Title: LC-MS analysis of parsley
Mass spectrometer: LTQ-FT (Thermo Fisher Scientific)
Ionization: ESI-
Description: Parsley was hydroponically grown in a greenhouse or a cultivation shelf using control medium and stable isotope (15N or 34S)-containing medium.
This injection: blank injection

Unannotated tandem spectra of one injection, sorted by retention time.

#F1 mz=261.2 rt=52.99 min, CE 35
243.1 (100)

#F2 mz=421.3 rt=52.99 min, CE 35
403.2 (33)
393.5 (16)
386.2 (26)
385.4 (23)
377.2 (24)
375.2 (100)
358.2 (11)
357.4 (40)
339.3 (16)
306.0 (16)

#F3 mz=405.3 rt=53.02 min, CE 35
387.4 (17)
386.6 (9)
370.2 (16)
369.5 (6)
359.3 (100)
341.4 (25)
333.2 (5)
229.5 (5)

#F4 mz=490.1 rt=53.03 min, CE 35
481.5 (16)
480.4 (8)
472.3 (10)
454.3 (100)
452.7 (7)
443.5 (9)
430.5 (7)
426.5 (7)
355.8 (6)
300.1 (6)

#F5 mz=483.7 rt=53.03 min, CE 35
466.2 (34)
465.3 (71)
457.0 (60)
453.6 (28)
448.2 (31)
446.4 (27)
439.1 (32)
437.0 (100)
420.3 (39)
393.1 (46)

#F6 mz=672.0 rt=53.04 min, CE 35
654.7 (61)
653.1 (28)
648.5 (67)
630.0 (52)
626.3 (100)
604.4 (44)
598.1 (31)
587.1 (25)
580.5 (20)
251.2 (26)

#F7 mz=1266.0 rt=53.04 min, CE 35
1248.5 (55)
1245.9 (12)
1106.1 (100)
1006.3 (23)

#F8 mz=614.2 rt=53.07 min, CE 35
596.1 (77)
581.4 (59)
578.0 (81)
568.9 (98)
568.1 (100)
556.4 (48)
550.0 (71)
545.8 (57)
538.6 (36)
358.4 (45)

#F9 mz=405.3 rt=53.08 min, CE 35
388.0 (11)
387.2 (13)
370.1 (5)
359.3 (100)
341.4 (9)
308.9 (7)

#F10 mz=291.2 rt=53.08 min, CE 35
273.2 (100)
255.1 (6)
247.2 (10)
229.3 (10)
213.2 (12)

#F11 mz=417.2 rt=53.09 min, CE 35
399.9 (13)
399.2 (61)
388.0 (10)
381.5 (21)
373.2 (54)
371.2 (100)
353.3 (80)
345.7 (9)
335.1 (10)
160.9 (12)

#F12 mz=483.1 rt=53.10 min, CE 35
474.2 (40)
465.3 (100)
464.4 (31)
415.0 (13)
414.1 (16)
411.3 (13)
391.0 (70)
324.2 (14)
311.7 (13)
303.1 (13)

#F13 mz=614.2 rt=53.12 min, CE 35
597.0 (47)
596.4 (24)
595.5 (18)
571.1 (19)
570.3 (19)
568.1 (100)
529.0 (25)
525.0 (20)
487.8 (18)
315.2 (15)

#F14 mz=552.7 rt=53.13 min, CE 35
536.7 (66)
535.2 (88)
534.0 (91)
508.2 (89)
506.9 (53)
497.1 (54)
457.2 (74)
456.5 (90)
363.1 (61)
221.8 (100)

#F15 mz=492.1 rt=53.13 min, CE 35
474.4 (8)
469.9 (8)
468.6 (8)
456.3 (100)
455.4 (7)
454.4 (47)
446.1 (7)
445.4 (34)
430.2 (8)
407.2 (7)

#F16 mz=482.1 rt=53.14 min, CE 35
463.9 (87)
462.4 (26)
446.2 (100)
436.4 (52)
435.7 (87)
427.1 (21)
420.3 (27)
413.7 (29)
407.2 (26)
386.5 (22)

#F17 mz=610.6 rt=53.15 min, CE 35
610.3 (32)
593.6 (32)
591.7 (33)
580.7 (31)
564.6 (100)
552.6 (14)
543.1 (19)
525.3 (11)
510.1 (49)
466.0 (22)

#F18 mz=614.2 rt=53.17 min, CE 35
596.2 (100)
586.2 (74)
566.2 (62)
552.2 (53)
546.7 (27)
546.0 (37)
529.1 (29)
517.9 (56)
514.2 (41)
483.3 (33)

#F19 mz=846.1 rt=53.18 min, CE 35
826.3 (100)
824.8 (29)
818.1 (7)
803.0 (17)
773.9 (32)
741.9 (6)
732.4 (30)
486.3 (12)

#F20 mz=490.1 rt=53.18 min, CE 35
454.3 (100)
445.0 (6)
444.1 (12)
421.9 (5)
382.0 (6)
334.5 (4)

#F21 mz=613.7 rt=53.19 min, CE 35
614.0 (100)
597.9 (25)
596.8 (53)
595.1 (23)
568.9 (42)
568.1 (36)
562.8 (22)
517.5 (29)
503.4 (41)
343.2 (26)

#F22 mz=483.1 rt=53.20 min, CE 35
475.0 (29)
464.9 (92)
450.9 (30)
446.8 (16)
444.0 (13)
440.0 (15)
437.0 (100)
436.0 (21)
265.1 (12)
193.3 (18)

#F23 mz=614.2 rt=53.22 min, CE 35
596.4 (24)
595.2 (12)
579.2 (12)
571.2 (19)
570.6 (13)
569.2 (71)
567.9 (100)
566.8 (24)
512.5 (19)
385.2 (13)

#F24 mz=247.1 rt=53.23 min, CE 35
229.2 (100)

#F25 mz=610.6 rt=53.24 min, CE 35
610.9 (34)
602.2 (96)
592.9 (100)
592.0 (38)
588.8 (59)
565.8 (42)
564.1 (25)
542.5 (30)
537.0 (41)
536.0 (58)

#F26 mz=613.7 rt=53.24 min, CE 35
591.7 (100)
587.0 (58)
580.4 (67)
578.6 (58)
567.1 (71)
551.2 (58)
521.5 (51)
507.4 (54)
421.8 (80)
375.4 (66)

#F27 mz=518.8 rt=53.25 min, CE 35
500.8 (100)
483.2 (58)
481.9 (17)
472.8 (50)
456.4 (24)
455.6 (76)
428.1 (19)
422.1 (16)
326.1 (26)
316.2 (27)

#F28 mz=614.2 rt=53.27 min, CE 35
595.8 (100)
594.1 (12)
586.9 (26)
578.0 (15)
570.0 (23)
567.7 (11)
546.0 (17)
535.2 (19)
482.1 (18)
477.6 (18)

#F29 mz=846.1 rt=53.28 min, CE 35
827.7 (52)
809.2 (80)
801.9 (34)
800.3 (44)
799.0 (100)
778.3 (38)
774.6 (13)
748.7 (26)
744.1 (43)
557.5 (36)

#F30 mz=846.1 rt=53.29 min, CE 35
838.7 (100)
829.8 (40)
829.1 (26)
811.0 (41)
805.7 (34)
801.0 (55)
789.9 (88)
711.0 (34)
657.1 (47)
633.0 (98)
